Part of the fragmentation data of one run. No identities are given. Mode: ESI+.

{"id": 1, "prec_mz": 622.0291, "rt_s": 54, "mzs": [622.0281, 581.5325, 558.0120, 541.0228, 540.0048, 477.9954, 475.9790, 456.9758, 455.9877, 442.0685, 415.9787, 413.9746, 393.9735, 391.9820, 351.9601, 331.9510, 290.9272, 289.9384, 288.9394, 285.9550, 274.9338, 272.9357, 269.9352, 267.9405, 265.9423, 248.9895, 248.9285, 247.9344, 245.9360, 243.9407, 229.9212, 227.9258, 225.9279, 212.9133, 210.9263, 188.9789], "intensities": [100, 1, 2, 1, 11, 3, 2, 1, 2, 1, 2, 3, 2, 2, 1, 2, 1, 2, 2, 2, 3, 1, 2, 2, 2, 1, 2, 1, 2, 3, 2, 4, 2, 2, 2, 2]}

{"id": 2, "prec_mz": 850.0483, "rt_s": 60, "mzs": [850.0503, 809.9971, 809.0128, 808.0905, 808.0024, 698.9875, 675.9830, 658.0288, 652.0143, 632.4587, 583.9716, 564.9318, 563.9762, 562.5418, 545.9543, 525.2500, 480.0045, 452.9615, 430.9019, 422.7050, 388.9791, 342.9419, 328.9678, 327.9880, 319.9344, 302.0122, 299.9232, 232.9188, 228.9057, 225.9291, 218.0024, 203.0541, 185.9512, 175.9865, 131.9973, 82.9412], "intensities": [20, 4, 16, 4, 100, 3, 8, 3, 3, 4, 3, 3, 5, 3, 3, 3, 3, 3, 3, 4, 3, 3, 5, 3, 5, 3, 8, 3, 3, 5, 4, 3, 4, 6, 5, 3]}

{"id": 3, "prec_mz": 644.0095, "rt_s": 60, "mzs": [644.0128, 589.3032, 536.5037, 469.7711, 457.8663, 454.8069, 443.0718, 442.1960, 419.0722, 412.1113, 405.0073, 392.7208, 378.1671, 371.9659, 364.8942, 349.8233, 343.0319, 314.7740, 279.0790, 268.0562, 252.1838, 221.8743, 218.8758], "intensities": [100, 17, 11, 16, 10, 10, 23, 10, 9, 12, 13, 12, 18, 9, 15, 16, 6, 14, 16, 12, 10, 11, 9]}

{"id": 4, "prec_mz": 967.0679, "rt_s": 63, "mzs": [955.4754, 925.0240, 924.0176, 923.0117, 922.0015, 855.7848, 853.9104, 840.8389, 789.9749, 749.8936, 710.9851, 667.0076, 636.0633, 611.8275, 596.5944, 569.9639, 565.9672, 543.9552, 503.1098, 501.9174, 466.4196, 436.8313, 409.9009, 361.9366, 355.0671, 321.9305, 297.0999, 296.0070, 288.9893, 267.8662, 247.9299, 238.9544, 232.9042, 229.9174, 204.9381, 203.0515], "intensities": [5, 5, 12, 21, 100, 8, 6, 7, 6, 9, 7, 7, 6, 6, 9, 6, 8, 13, 6, 8, 8, 8, 5, 7, 9, 9, 11, 7, 6, 7, 7, 6, 9, 11, 6, 7]}

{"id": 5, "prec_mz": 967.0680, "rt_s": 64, "mzs": [940.9942, 923.0034, 922.0038, 818.8198, 789.9662, 761.4094, 720.4802, 713.0005, 696.0574, 694.3322, 677.9945, 666.8619, 658.0198, 571.0446, 565.9980, 565.9429, 536.9346, 534.9698, 519.9366, 504.1153, 493.6675, 483.9272, 482.6921, 458.9374, 386.4488, 382.2434, 361.9696, 299.2459, 299.0736, 264.7316, 248.9260, 239.0945, 221.1485, 210.0584, 210.0340, 167.0547], "intensities": [6, 18, 100, 5, 8, 7, 9, 7, 10, 7, 8, 7, 6, 9, 13, 6, 6, 5, 7, 8, 7, 6, 10, 8, 6, 10, 7, 7, 9, 8, 15, 8, 9, 9, 10, 9]}

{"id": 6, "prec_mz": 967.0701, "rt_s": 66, "mzs": [927.3632, 927.1698, 923.0100, 922.0033, 921.8454, 902.9510, 836.2557, 835.8364, 807.9978, 795.4607, 790.0247, 789.8497, 698.9847, 681.8273, 650.8622, 630.6779, 622.0295, 595.5070, 543.9662, 531.9078, 484.8893, 401.0786, 395.8906, 395.4749, 341.9325, 319.9284, 258.9588, 236.9610, 229.9135, 228.9115, 214.0083, 210.0468, 209.9896, 208.9265, 188.0677, 126.9683], "intensities": [5, 9, 29, 100, 5, 9, 10, 6, 6, 8, 8, 6, 5, 5, 6, 6, 6, 8, 5, 4, 5, 8, 9, 6, 6, 4, 9, 7, 6, 9, 4, 6, 7, 8, 5, 7]}

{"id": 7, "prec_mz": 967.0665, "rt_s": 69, "mzs": [923.0173, 922.9042, 922.0073, 921.8615, 790.9931, 789.9858, 784.2993, 730.4678, 686.9092, 677.9792, 666.9367, 609.9177, 551.7258, 516.6716, 495.9730, 484.0020, 474.0874, 453.9627, 451.9467, 439.0094, 433.9527, 390.9496, 348.0046, 347.0948, 339.9467, 306.0020, 292.9275, 290.9865, 256.9528, 249.9782, 247.9294, 228.9117, 210.0484, 175.9849, 125.0337, 116.0318], "intensities": [16, 7, 100, 8, 6, 11, 8, 7, 7, 17, 8, 6, 9, 7, 6, 7, 9, 9, 6, 6, 10, 6, 7, 7, 6, 7, 7, 6, 8, 6, 6, 12, 10, 6, 8, 10]}

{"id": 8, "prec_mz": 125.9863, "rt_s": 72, "mzs": [109.0304, 107.0862, 102.9696, 88.9288, 84.9585], "intensities": [7, 10, 17, 5, 100]}

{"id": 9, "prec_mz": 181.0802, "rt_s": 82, "mzs": [181.0805, 174.9797, 165.0636, 162.0052, 159.9690, 157.9723, 157.9136, 157.0096, 149.9854, 141.9614, 140.9512, 140.8714, 139.9704, 139.9489, 139.0747, 137.0708, 135.9416, 131.9722, 130.9705, 120.0410, 119.0443, 114.9710, 110.9597, 108.0619, 97.9690], "intensities": [48, 5, 18, 13, 71, 14, 15, 13, 13, 100, 16, 6, 11, 10, 17, 13, 13, 14, 19, 17, 13, 14, 9, 10, 62]}

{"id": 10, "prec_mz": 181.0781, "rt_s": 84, "mzs": [174.1008, 165.0539, 159.9673, 159.1187, 158.9761, 157.9734, 148.9742, 141.9590, 140.0415, 139.9667, 138.9325, 138.0689, 137.0588, 134.0934, 126.0559, 123.0082, 121.0352, 119.0483, 115.9745, 109.0487, 97.9687, 89.0616, 84.9570], "intensities": [13, 12, 82, 16, 12, 11, 8, 100, 5, 15, 9, 9, 10, 12, 14, 16, 11, 21, 8, 18, 38, 16, 24]}

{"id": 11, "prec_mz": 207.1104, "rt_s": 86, "mzs": [207.1118, 192.0629, 189.0984, 189.0668, 184.9728, 176.9894, 162.0942, 161.9641, 153.0623, 149.0475, 148.1110, 146.0631, 146.0247, 142.0330, 137.0900, 120.0800, 118.9389, 94.0304, 88.0387], "intensities": [100, 52, 4, 8, 7, 13, 11, 9, 14, 13, 10, 17, 10, 10, 12, 12, 9, 12, 9]}

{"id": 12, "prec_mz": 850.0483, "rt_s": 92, "mzs": [850.0490, 810.9955, 810.0164, 809.0036, 808.0027, 807.9169, 763.6085, 763.2891, 675.9713, 581.9540, 564.9419, 516.9347, 430.0232, 411.0211, 408.0371, 359.9456, 344.9178, 341.9440, 327.9747, 319.9436, 302.9344, 299.9290, 273.9265, 257.9844, 256.9668, 252.0838, 248.9209, 246.9197, 245.9361, 232.9160, 228.8963, 227.0957, 218.9879, 210.9156, 188.0656, 167.0036], "intensities": [17, 5, 7, 27, 100, 7, 4, 6, 11, 6, 9, 5, 6, 5, 4, 7, 5, 4, 5, 4, 5, 7, 4, 4, 5, 5, 10, 8, 4, 4, 4, 5, 4, 4, 9, 4]}

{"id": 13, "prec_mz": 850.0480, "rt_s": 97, "mzs": [850.0435, 811.0035, 809.0110, 808.0032, 807.9144, 807.7476, 693.9979, 675.9750, 554.0449, 543.9548, 543.8830, 498.1777, 489.0310, 460.0561, 451.9574, 401.2968, 351.0052, 320.9080, 299.9278, 276.1263, 264.9268, 250.9535, 248.9128, 247.9336, 246.9176, 245.9336, 237.9652, 232.0959, 228.9132, 221.9501, 212.9157, 205.0988, 197.1028, 188.0646, 159.0924, 132.0420], "intensities": [13, 5, 22, 100, 7, 3, 4, 8, 3, 5, 3, 4, 3, 3, 4, 4, 4, 3, 4, 3, 3, 3, 5, 3, 3, 9, 4, 3, 3, 3, 4, 4, 3, 6, 4, 5]}

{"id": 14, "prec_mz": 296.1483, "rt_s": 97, "mzs": [296.1494, 294.0464, 251.1318, 251.0021, 248.1332, 245.0347, 237.0797, 236.1664, 234.9455, 226.0367, 212.9816, 211.0503, 205.0360, 202.1092, 191.0740, 176.0784, 174.8997, 166.0827, 161.0834, 161.0479, 156.0437, 148.0927, 144.0978, 137.0615, 136.0620, 133.0622, 131.0530, 122.0345, 120.0750, 119.0376, 111.0264, 107.0365, 103.0215, 85.0269, 82.0238, 75.0266], "intensities": [100, 5, 4, 3, 6, 4, 2, 5, 4, 5, 5, 5, 3, 4, 4, 6, 4, 4, 5, 3, 4, 3, 12, 2, 64, 4, 3, 3, 2, 5, 4, 6, 3, 36, 4, 3]}

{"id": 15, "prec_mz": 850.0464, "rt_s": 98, "mzs": [850.0418, 840.9540, 810.0209, 809.0161, 808.0667, 807.9992, 807.9241, 790.6834, 746.2831, 675.9924, 655.9602, 619.0131, 609.0529, 543.9659, 523.9595, 508.0228, 451.9440, 447.0400, 407.9057, 375.0184, 370.9708, 342.9283, 334.1900, 322.9518, 319.9390, 291.9300, 256.9710, 254.9677, 246.9183, 245.9367, 236.9545, 232.9245, 227.9263, 211.0571, 205.1047, 155.9830], "intensities": [21, 4, 6, 19, 5, 100, 6, 5, 5, 5, 7, 4, 4, 4, 10, 4, 5, 6, 4, 4, 4, 4, 4, 4, 7, 4, 5, 4, 4, 4, 6, 4, 7, 6, 4, 4]}

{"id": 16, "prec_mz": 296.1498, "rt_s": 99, "mzs": [296.1502, 280.1687, 261.0688, 237.0776, 234.0328, 228.9868, 219.0593, 211.0531, 203.0602, 137.0637, 136.0612, 119.0326, 85.0282, 77.0049, 75.0261], "intensities": [57, 2, 2, 5, 2, 3, 2, 2, 2, 4, 100, 4, 12, 2, 5]}

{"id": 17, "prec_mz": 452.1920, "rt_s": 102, "mzs": [452.1962, 450.1038, 429.2070, 398.9920, 384.2371, 366.0622, 345.9319, 339.0618, 335.6543, 310.1508, 303.1044, 287.0076, 277.1625, 276.1619, 274.0824, 272.0213, 259.0769, 254.1370, 251.0143, 248.0809, 239.1228, 235.1140, 227.0130, 217.0946, 199.0761, 185.0985, 173.0581, 172.0725, 171.0804, 154.0632, 151.0349, 143.1142, 133.0531, 127.0402, 116.1149, 86.0974], "intensities": [100, 10, 12, 14, 10, 11, 11, 12, 10, 10, 10, 11, 17, 62, 10, 10, 12, 10, 14, 10, 11, 10, 14, 11, 10, 11, 40, 13, 27, 14, 10, 10, 12, 15, 11, 23]}

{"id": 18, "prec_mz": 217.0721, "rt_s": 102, "mzs": [217.0727, 194.9945, 182.0589, 172.0661, 171.0685, 161.9740, 156.0805, 154.0631, 152.9956, 145.0639, 140.9582, 137.0565, 133.9272, 129.0470, 125.9806, 117.0574, 116.0452, 113.9599, 106.9949, 89.0376, 88.9918, 79.0213], "intensities": [100, 8, 16, 21, 85, 7, 12, 7, 9, 22, 8, 10, 7, 9, 9, 7, 7, 6, 8, 49, 9, 8]}

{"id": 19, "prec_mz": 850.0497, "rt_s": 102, "mzs": [850.0552, 808.9984, 807.9985, 781.9418, 690.7183, 677.1606, 675.9769, 661.8024, 649.1241, 588.0719, 573.2512, 543.9564, 537.9927, 470.9484, 441.9964, 419.0497, 379.9440, 348.0310, 343.0359, 335.0211, 317.9505, 299.9663, 299.0465, 269.1247, 266.9140, 253.0854, 248.9182, 246.9227, 245.9400, 227.9365, 210.9147, 193.9972, 183.9601, 175.9863, 175.0338, 132.9877], "intensities": [24, 14, 100, 4, 3, 3, 5, 3, 5, 3, 3, 5, 3, 3, 5, 3, 4, 3, 3, 4, 4, 3, 3, 3, 3, 3, 4, 4, 6, 6, 6, 3, 6, 4, 4, 3]}

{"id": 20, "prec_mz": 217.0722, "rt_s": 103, "mzs": [217.0724, 211.0136, 205.0369, 202.1211, 200.0968, 192.9780, 189.0424, 187.9940, 183.0932, 182.0612, 177.0845, 176.0172, 172.0972, 172.0737, 171.0674, 163.0746, 162.9911, 156.0827, 146.0698, 145.0671, 144.0586, 141.0687, 141.0536, 135.0367, 134.9889, 129.0441, 128.0607, 118.0514, 117.0567, 116.0484, 113.9611, 110.0580, 106.9893, 89.0365, 84.0783], "intensities": [86, 2, 3, 4, 2, 3, 3, 3, 3, 3, 4, 4, 3, 7, 100, 7, 3, 23, 3, 7, 11, 3, 4, 3, 3, 3, 4, 3, 4, 6, 4, 7, 4, 7, 6]}

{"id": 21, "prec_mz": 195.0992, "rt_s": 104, "mzs": [195.1014, 185.0419, 180.9909, 179.0728, 173.0050, 149.0844, 136.0415, 135.9784, 135.0423, 134.9459, 123.0384], "intensities": [100, 8, 12, 12, 9, 10, 10, 4, 31, 9, 10]}

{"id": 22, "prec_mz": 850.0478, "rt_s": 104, "mzs": [850.0493, 809.9971, 809.0075, 808.0026, 795.9717, 757.9167, 687.0208, 586.0849, 577.5354, 477.1924, 466.9789, 458.0635, 456.8761, 431.9461, 365.0820, 356.0565, 339.9413, 338.9676, 327.9445, 324.1719, 305.8936, 299.0219, 290.1006, 278.1428, 268.1017, 254.0764, 247.9416, 227.9248, 212.9122, 186.0788, 182.9666, 176.0372, 175.0331, 163.9463, 154.9933, 116.0709], "intensities": [17, 6, 14, 100, 5, 5, 4, 5, 4, 4, 5, 4, 4, 7, 4, 5, 4, 4, 4, 4, 4, 5, 5, 4, 8, 5, 6, 4, 6, 4, 4, 4, 5, 6, 4, 4]}

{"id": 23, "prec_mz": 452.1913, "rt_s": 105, "mzs": [452.1943, 450.1930, 392.1453, 374.0355, 278.1750, 277.1590, 276.9918, 276.1620, 260.1216, 248.1100, 245.1357, 231.0683, 227.0968, 208.0581, 200.0871, 199.0744, 189.9629, 185.0785, 183.0670, 181.0671, 176.0718, 173.0596, 171.0802, 166.9892, 159.0231, 149.0694, 147.0854, 146.8193, 139.8855, 132.1031, 129.1047, 124.9243, 120.0797, 116.1065, 116.0900, 115.0519], "intensities": [100, 3, 3, 4, 3, 11, 4, 47, 5, 3, 5, 3, 4, 3, 3, 10, 3, 5, 3, 5, 3, 16, 4, 3, 3, 3, 4, 3, 3, 3, 3, 3, 4, 8, 3, 3]}

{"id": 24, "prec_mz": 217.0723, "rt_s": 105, "mzs": [217.0701, 211.0170, 200.1432, 198.1390, 189.0107, 182.0627, 177.0201, 176.9843, 176.9475, 172.0981, 172.0536, 171.0688, 169.9449, 165.9523, 159.9736, 157.0898, 156.0798, 153.1278, 145.0660, 144.0753, 141.0515, 134.9778, 133.9661, 117.0518, 106.9920, 97.9922], "intensities": [100, 11, 10, 11, 15, 9, 9, 14, 12, 11, 13, 59, 6, 14, 13, 16, 12, 10, 23, 31, 21, 14, 11, 9, 11, 10]}

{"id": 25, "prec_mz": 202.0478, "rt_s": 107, "mzs": [202.0498, 187.0404, 185.1013, 185.0449, 183.0639, 181.0889, 179.0023, 173.0094, 169.0512, 168.9869, 163.0012, 159.9682, 156.9616, 156.0469, 149.0636, 146.9530, 145.0649, 141.9548, 135.9842, 133.9949, 113.9454, 105.0366, 103.0773, 84.9588], "intensities": [100, 4, 10, 5, 8, 5, 4, 3, 7, 8, 4, 6, 7, 7, 7, 3, 33, 3, 8, 6, 4, 9, 5, 7]}

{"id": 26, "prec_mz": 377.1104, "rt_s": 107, "mzs": [377.1112, 375.1262, 360.2259, 337.1108, 334.9698, 332.0258, 328.1102, 292.1218, 260.8918, 255.0609, 224.0299, 223.1025, 218.1037, 217.0919, 216.0856, 204.1386, 202.0797, 201.0779, 200.9367, 189.0538, 187.0616, 184.0680, 183.0664, 179.0650, 171.0314, 164.9896, 147.0724, 144.9973, 133.0461, 126.0465, 121.1002, 115.0439, 113.0210, 101.0255, 95.0486, 90.9480], "intensities": [100, 4, 4, 4, 4, 4, 4, 5, 4, 5, 3, 4, 4, 3, 5, 3, 10, 95, 6, 4, 4, 7, 100, 5, 3, 4, 5, 4, 4, 3, 3, 5, 11, 5, 5, 3]}

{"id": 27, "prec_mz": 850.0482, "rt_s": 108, "mzs": [850.0483, 848.2775, 846.3783, 809.9934, 809.0098, 807.9984, 765.9422, 750.8322, 676.9732, 675.9729, 585.0715, 563.9726, 556.0458, 513.0439, 496.4844, 449.0521, 440.0043, 430.0282, 408.9924, 399.1091, 397.0735, 394.0461, 391.2126, 319.9357, 299.9656, 284.1176, 277.9302, 269.9413, 257.9785, 245.9366, 230.0145, 228.9935, 222.9231, 200.9558, 163.0395, 161.0289], "intensities": [18, 5, 5, 5, 22, 100, 5, 5, 10, 14, 4, 10, 4, 5, 5, 5, 5, 5, 6, 5, 4, 6, 4, 4, 7, 4, 4, 4, 4, 13, 5, 4, 4, 4, 5, 5]}

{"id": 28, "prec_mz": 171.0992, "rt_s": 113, "mzs": [171.0997, 154.0787, 143.0224, 139.0036, 135.1190, 131.9338, 124.0787, 115.0773, 109.0374, 99.0379, 97.0595, 91.0521, 86.0161], "intensities": [100, 1, 3, 2, 3, 3, 4, 4, 3, 3, 3, 3, 3]}

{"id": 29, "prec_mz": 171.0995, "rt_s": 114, "mzs": [171.0991, 164.8330, 156.0410, 150.0178, 143.9970, 139.9970, 131.9291, 130.0039, 129.0450, 115.0400, 110.9811, 100.9885, 97.0637, 92.0574, 91.0524, 84.9603], "intensities": [100, 2, 1, 2, 2, 2, 2, 1, 1, 2, 2, 1, 2, 2, 6, 1]}

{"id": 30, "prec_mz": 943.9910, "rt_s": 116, "mzs": [943.9914, 898.0149, 888.1450, 814.4901, 785.7501, 766.6548, 696.5479, 685.0856, 681.0917, 677.0489, 676.1496, 612.3329, 580.1691, 574.8790, 567.8042, 552.8164, 517.9817, 513.0948, 505.0448, 454.9230, 441.9924, 438.9489, 410.0772, 370.7574, 364.0627, 343.0581, 309.0822, 289.0029, 287.0992, 275.0474, 253.9959, 242.1176, 197.1288, 192.0281, 172.0758, 167.0349], "intensities": [100, 8, 12, 9, 9, 12, 12, 7, 8, 8, 7, 11, 8, 7, 8, 8, 7, 9, 15, 9, 7, 7, 7, 10, 14, 7, 11, 7, 10, 9, 12, 8, 7, 9, 6, 9]}

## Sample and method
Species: Homo sapiens
MS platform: maXis 4G
Preparation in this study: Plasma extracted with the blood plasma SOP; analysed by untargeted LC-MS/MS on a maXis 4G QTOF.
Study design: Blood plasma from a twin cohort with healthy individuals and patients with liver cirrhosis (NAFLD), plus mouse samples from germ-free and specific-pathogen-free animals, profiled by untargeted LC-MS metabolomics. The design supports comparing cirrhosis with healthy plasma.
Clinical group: liver cirrhosis
Material: blood plasma
Data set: Nobel twin study blood plasma
